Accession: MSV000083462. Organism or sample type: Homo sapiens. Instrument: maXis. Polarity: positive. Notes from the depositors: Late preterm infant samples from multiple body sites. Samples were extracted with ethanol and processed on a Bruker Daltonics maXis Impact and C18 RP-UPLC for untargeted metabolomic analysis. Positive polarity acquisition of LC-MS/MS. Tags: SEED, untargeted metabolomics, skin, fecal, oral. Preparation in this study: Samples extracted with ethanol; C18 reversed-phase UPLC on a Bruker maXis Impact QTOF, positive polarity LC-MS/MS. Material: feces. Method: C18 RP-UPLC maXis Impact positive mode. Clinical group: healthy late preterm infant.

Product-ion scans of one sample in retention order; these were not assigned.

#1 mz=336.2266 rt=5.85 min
91.0546:348
93.0707:222
95.0513:366
105.0346:756
107.0866:362
117.0715:348
131.0881:297
133.1022:356
149.0630:408
215.0256:559
247.0916:246
276.2373:276
294.2466:762
336.2278:1000

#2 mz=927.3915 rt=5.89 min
305.1920:23
306.1954:12
365.2160:43
425.2380:21
426.2433:14
627.2792:14
687.3076:19
747.3240:30
807.3475:67
808.3514:31
867.3697:243
868.3747:101
869.3773:28
927.3925:1000

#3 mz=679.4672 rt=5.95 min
245.0512:43
285.0799:35
335.2216:64
337.1097:397
338.1120:88
349.1490:74
363.1241:52
365.1407:1000
365.2321:44
366.1437:192
367.1608:83
367.2134:147
368.2118:36
679.4680:813

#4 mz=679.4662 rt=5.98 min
149.0619:175
245.0498:164
283.0297:197
285.0824:86
337.1083:587
338.1109:130
349.1501:162
365.1403:1000
366.1435:226
367.1613:225
385.1726:94
555.2480:72
635.2037:90
679.4665:456

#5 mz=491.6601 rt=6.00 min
105.0345:369
149.0614:568
150.0651:61
179.0038:36
197.0142:59
215.0251:93
267.0568:58
285.0671:81
334.1002:1000
335.1032:129
371.0844:124
389.0945:91
475.1111:284
476.1150:82

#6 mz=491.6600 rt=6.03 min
105.0345:388
149.0612:591
150.0644:61
197.0140:68
215.0247:99
267.0564:64
285.0670:89
334.0999:1000
335.1028:124
345.0674:38
371.0839:126
389.0943:91
475.1107:283
476.1143:81

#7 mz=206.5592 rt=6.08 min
77.0395:142
95.0500:281
105.0353:1000
106.0426:72
117.0018:53
132.9702:62
150.9857:562
151.9915:81
160.9928:151
168.9965:288
179.0038:307
187.0052:46
197.0154:420
202.0163:45

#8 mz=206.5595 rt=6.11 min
77.0387:117
95.0508:219
105.0351:1000
106.0377:128
132.9755:46
150.9865:598
151.9887:47
160.9911:106
168.9969:232
169.9985:58
177.0011:39
179.0032:287
195.0101:43
197.0146:483

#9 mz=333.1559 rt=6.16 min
105.0348:329
106.0381:27
121.0296:26
125.0614:20
149.0612:1000
150.0646:118
179.0025:20
197.0142:51
215.0246:72

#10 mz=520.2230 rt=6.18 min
99.0448:25
105.0347:123
149.0613:1000
150.0645:104
184.0753:412
185.0793:30
193.0880:80
333.0991:25
337.1301:48

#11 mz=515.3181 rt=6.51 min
86.0990:89
104.1079:845
105.0336:84
146.9825:235
149.0606:313
150.0640:68
184.0754:139
313.2773:306
314.2778:51
459.2514:1000
460.2567:198
478.3320:171
485.7835:56
515.3166:134

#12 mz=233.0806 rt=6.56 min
77.0393:90
95.0501:109
105.0348:738
106.0383:72
117.0035:44
150.9874:28
160.9931:202
179.0031:400
179.1048:32
180.0069:77
197.0138:818
198.0177:82
215.0245:1000
216.0282:142

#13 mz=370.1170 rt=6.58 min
77.0402:33
95.0498:52
105.0346:1000
106.0374:80
150.9857:96
163.0771:408
164.0791:30
168.9967:49
191.0176:37
209.0274:123
212.9867:55
235.0064:41
253.0182:197
357.0457:43

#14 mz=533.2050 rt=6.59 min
105.0343:870
106.0376:86
163.0768:708
164.0803:83
197.0146:69
215.0247:94
362.1307:839
363.1336:130
399.1152:104
503.1410:1000
504.1446:314
505.1462:66
521.1502:115
522.1568:40

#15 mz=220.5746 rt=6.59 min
77.0403:155
95.0495:196
105.0349:888
106.0383:91
132.9747:148
148.9916:97
150.9853:1000
151.9881:132
168.9964:601
179.0039:307
197.0141:456
209.0280:132
212.9866:108
215.0241:551

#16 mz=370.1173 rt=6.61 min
95.0495:54
105.0343:1000
106.0379:69
130.9797:34
150.9854:83
163.0765:380
164.0790:39
168.9960:39
191.0176:53
209.0276:104
212.9863:39
235.0071:34
253.0175:213
357.0444:39

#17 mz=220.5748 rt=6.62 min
77.0401:90
95.0506:140
105.0347:768
132.9751:93
148.9912:62
150.9856:1000
151.9870:95
160.9943:87
168.9960:443
179.0026:177
197.0141:289
209.0277:77
212.9848:74
215.0254:404

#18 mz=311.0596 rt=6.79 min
93.0711:40
105.0342:473
125.0982:57
149.0602:1000
150.9848:353
151.9884:56
168.9973:132
169.1240:34
209.0287:152
212.9841:119
253.0189:111

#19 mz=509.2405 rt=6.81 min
104.1073:172
105.0343:987
163.0766:1000
164.0804:143
184.0748:569
215.0246:184
301.1115:289
319.0514:128
362.1306:787
381.1044:133
399.1145:612
400.1169:153
503.1411:871
504.1452:280

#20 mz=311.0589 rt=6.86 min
105.0345:780
105.0715:41
133.1012:38
149.0599:1000
150.9851:275
151.1140:38
168.9959:139
191.0142:77
197.0151:76
209.0275:173
212.9834:121
215.0275:38
230.9938:37
253.0177:99

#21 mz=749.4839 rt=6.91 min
89.0625:529
102.0714:164
121.0689:239
124.0849:205
133.0900:1000
144.0816:216
165.0959:181
166.0956:171
177.1177:508
247.2135:645
291.2408:512
746.4631:492
746.9681:384
747.4742:217

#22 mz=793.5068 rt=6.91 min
89.0628:77
133.0900:165
144.0822:45
166.0959:46
177.1180:89
221.1453:33
247.2135:93
291.2416:87
407.2160:31
451.2436:29
790.4898:77
791.0018:83
791.5128:58
793.4994:1000

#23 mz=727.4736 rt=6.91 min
89.0625:468
102.0705:180
121.0686:261
124.0847:201
133.0900:1000
144.0821:189
165.0958:186
177.1176:524
247.2135:547
291.2404:467
451.2424:168
724.4482:469
724.9528:395
725.4565:187

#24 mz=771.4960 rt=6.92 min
89.0624:71
121.0686:36
133.0901:156
144.0819:37
166.0961:38
177.1177:82
247.2138:86
291.2409:79
407.2170:30
451.2440:27
768.4766:76
768.9827:77
769.4932:49
771.4856:1000

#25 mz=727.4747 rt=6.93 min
89.0626:485
121.0687:304
124.0850:219
133.0903:1000
144.0820:226
165.0968:211
166.0968:189
177.1182:469
247.2138:543
291.2421:470
451.2450:178
724.4492:482
724.9536:427
725.4588:230

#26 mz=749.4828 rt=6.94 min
89.0628:75
121.0685:37
133.0904:144
144.0820:36
166.0967:30
177.1185:75
247.2141:86
291.2418:68
407.2173:28
451.2441:31
746.4641:82
746.9681:67
747.4727:37
749.4732:1000

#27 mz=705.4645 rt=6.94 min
89.0628:283
121.0687:157
124.0854:105
133.0904:530
144.0818:92
165.0963:102
177.1183:248
247.2142:316
291.2414:219
365.1478:1000
366.1512:189
702.4366:279
702.9393:220
703.4416:111

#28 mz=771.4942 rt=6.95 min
89.0626:61
121.0684:31
133.0903:136
144.0821:41
166.0956:33
177.1180:74
247.2139:78
291.2416:71
407.2169:29
451.2439:35
768.4797:81
768.9845:70
769.4900:42
771.4872:1000

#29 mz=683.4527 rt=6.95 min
89.0626:534
102.0713:183
121.0686:349
124.0849:257
133.0905:1000
144.0824:177
165.0962:210
177.1189:492
247.2142:622
291.2415:441
365.1484:151
680.4244:676
680.9250:507
681.4276:288

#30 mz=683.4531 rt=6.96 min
89.0632:574
121.0693:328
124.0857:229
133.0911:1000
144.0828:194
147.0860:171
165.0974:193
166.0974:171
177.1196:455
247.2155:604
291.2434:400
680.4269:815
680.9286:625
681.4313:289

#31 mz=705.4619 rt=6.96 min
89.0632:415
121.0693:267
124.0859:158
133.0912:802
144.0822:157
165.0976:172
177.1194:390
247.2164:481
291.2435:345
365.1501:1000
366.1540:216
702.4410:592
702.9442:478
703.4455:210

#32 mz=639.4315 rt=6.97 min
89.0630:557
102.0715:187
121.0688:456
124.0849:222
133.0909:1000
147.0858:159
165.0978:276
177.1194:466
247.2145:564
291.2434:365
407.2189:160
636.3978:947
636.9009:691
637.4023:319

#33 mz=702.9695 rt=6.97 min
89.0632:584
121.0690:309
124.0862:174
133.0907:1000
144.0830:229
165.0977:199
166.0969:238
177.1195:496
247.2158:657
291.2441:469
365.1500:805
407.2188:189
451.2473:193
495.2747:186

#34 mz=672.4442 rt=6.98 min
89.0631:586
121.0695:272
133.0911:1000
144.0835:233
147.0860:176
165.0972:208
166.0978:185
177.1190:457
247.2158:643
291.2425:510
407.2184:299
451.2474:406
495.2743:272
669.4103:155

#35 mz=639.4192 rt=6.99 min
89.0631:512
121.0696:389
133.0911:843
144.0830:169
147.0863:154
165.0978:175
177.1197:382
247.2158:561
291.2432:345
407.2197:155
451.2459:191
636.3988:1000
636.9008:653
637.4028:356

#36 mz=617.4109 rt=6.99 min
89.0634:448
121.0696:368
124.0862:168
133.0912:776
144.0832:161
147.0858:156
165.0974:187
177.1194:372
247.2157:556
291.2423:274
540.0270:365
614.3857:1000
614.8868:627
615.3884:337

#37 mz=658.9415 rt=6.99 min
89.0634:538
121.0698:414
133.0912:1000
144.0831:291
147.0860:212
165.0980:237
166.0983:227
177.1195:449
221.1478:179
247.2155:682
291.2433:510
365.1501:258
407.2193:226
451.2463:229

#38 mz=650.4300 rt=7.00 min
89.0632:506
121.0695:263
133.0913:750
144.0826:251
147.0868:190
177.1195:400
247.2156:587
291.2424:393
337.1185:1000
369.1861:217
407.2212:308
451.2476:350
495.2751:265
625.3767:199

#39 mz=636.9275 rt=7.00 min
89.0634:468
121.0693:348
133.0915:1000
144.0831:269
147.0869:186
165.0970:228
166.0978:246
177.1199:439
247.2154:622
291.2434:442
337.1171:162
407.2200:233
451.2465:223
495.2764:175

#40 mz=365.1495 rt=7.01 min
89.0627:19
105.0376:125
133.0949:33
149.0644:63
150.0704:22
163.0784:19
239.1387:25
243.1051:58
257.1517:19
275.1649:86
293.1770:37
365.1494:1000

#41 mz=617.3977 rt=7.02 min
89.0626:49
121.0689:42
133.0910:89
177.1190:44
247.2150:61
291.2440:33
319.2359:95
478.0049:32
540.0256:72
558.0346:28
614.3834:146
614.8859:96
615.3876:49
617.3925:1000

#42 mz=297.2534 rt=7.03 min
79.0572:71
81.0731:289
93.0730:117
95.0889:346
105.0739:64
107.0894:114
109.1052:216
119.0891:66
121.1061:85
123.1216:67
135.1214:169
155.1498:251
169.1289:1000
170.1323:83

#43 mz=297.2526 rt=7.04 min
79.0574:109
81.0726:329
93.0733:168
95.0891:450
107.0892:125
109.1050:302
121.1049:86
135.1219:168
153.1328:89
155.1496:221
169.1283:1000
170.1324:105
183.1457:143
279.2410:88

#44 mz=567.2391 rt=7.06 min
89.0632:16
133.0908:22
149.0658:12
177.1176:9
233.0850:25
247.2135:14
291.2396:9
347.1227:216
348.1245:31
445.1989:135
446.2022:34
563.8849:9
565.3625:11
567.2394:1000

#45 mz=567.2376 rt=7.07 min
89.0633:23
121.0681:21
133.0897:28
177.1196:25
233.0864:29
347.1211:204
348.1251:38
445.1983:122
446.2018:31
451.2473:19
495.2679:16
563.8807:18
565.3517:20
567.2379:1000

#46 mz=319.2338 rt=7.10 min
93.0226:133
99.0240:99
112.0320:433
112.9942:101
121.0371:96
131.0049:384
149.0168:496
149.0617:118
167.0257:237
223.0566:350
285.1827:267
303.1943:1000
304.1993:109
319.2345:823

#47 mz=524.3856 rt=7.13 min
86.0991:36
104.1100:242
125.0037:55
184.0788:1000
185.0821:61
258.1173:32
341.3146:82
342.3179:21
506.3737:45
524.3850:238

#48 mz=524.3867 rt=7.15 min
86.0987:42
104.1103:226
125.0036:63
184.0792:1000
185.0824:57
258.1182:29
341.3156:79
506.3744:41
521.3213:30
524.3869:201

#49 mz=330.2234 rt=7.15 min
105.0371:241
116.9650:80
134.9763:58
146.9780:195
149.0644:631
164.9898:1000
191.0052:61
215.0292:68
239.0290:146
283.1447:66
299.1403:173
301.1541:131
319.1664:332
328.1979:72

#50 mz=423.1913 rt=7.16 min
105.0359:24
147.1196:10
153.0001:14
162.9834:10
163.0816:24
180.9946:26
301.1500:321
302.1531:57
303.1610:9
353.2088:12
371.2239:18
420.2928:214
421.2954:50
423.1907:1000

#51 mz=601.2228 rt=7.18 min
89.0632:12
133.0904:15
163.0801:16
233.0861:200
234.0905:27
261.1180:12
341.3161:64
342.3185:13
365.1487:12
381.1061:232
382.1092:49
479.1841:32
599.3732:14
601.2231:1000

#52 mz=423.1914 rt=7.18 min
105.0372:19
152.9991:14
163.0802:16
180.9948:21
243.1061:11
301.1514:323
302.1544:68
335.1997:11
353.2130:28
371.2217:60
372.2234:16
420.2939:226
421.2952:59
423.1905:1000

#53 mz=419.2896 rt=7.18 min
105.0365:63
133.0999:8
141.0265:7
142.0633:13
163.0562:10
163.0809:120
164.0823:13
169.0199:11
293.1461:26
301.1513:63
333.1778:9
353.2086:11
371.2252:27
419.2897:1000

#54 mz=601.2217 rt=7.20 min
133.0898:10
149.0644:10
163.0805:11
233.0857:168
234.0890:20
261.1165:13
341.3155:26
381.1060:208
382.1094:45
421.1371:9
479.1809:109
480.1857:31
599.3708:9
601.2216:1000

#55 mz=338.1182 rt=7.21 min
105.0366:1000
149.0665:513
150.9879:501
163.0809:345
168.9992:483
189.0497:592
207.0591:576
215.0300:338
233.0759:724
251.0893:483
259.0898:379
277.1061:406
303.1944:329
338.1164:760

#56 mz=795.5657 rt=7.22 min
89.0633:7
133.0905:16
177.1173:6
793.5015:6
793.5486:16
795.5673:1000

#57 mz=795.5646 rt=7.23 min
89.0628:6
133.0901:11
792.6169:8
793.5460:12
795.5656:1000

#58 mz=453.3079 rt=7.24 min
85.1041:58
89.0616:159
133.0890:161
177.1187:62
207.0610:75
251.0623:103
251.0858:77
277.0998:66
333.1613:95
428.2826:95
450.2972:751
450.7978:481
451.3001:162
453.3051:1000

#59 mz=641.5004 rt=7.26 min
85.1048:183
87.0474:92
89.0626:684
133.0896:1000
144.0807:102
149.0632:201
163.0798:228
177.1174:598
178.1198:81
221.1448:82
459.2924:87
607.3699:99
639.4233:812
639.9045:94

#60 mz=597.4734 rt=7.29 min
85.1037:188
89.0623:561
113.1365:67
133.0897:1000
149.0633:137
163.0796:112
177.1172:490
221.1450:74
233.0851:154
341.3134:66
381.1059:148
479.1788:82
563.3370:96
595.3965:350
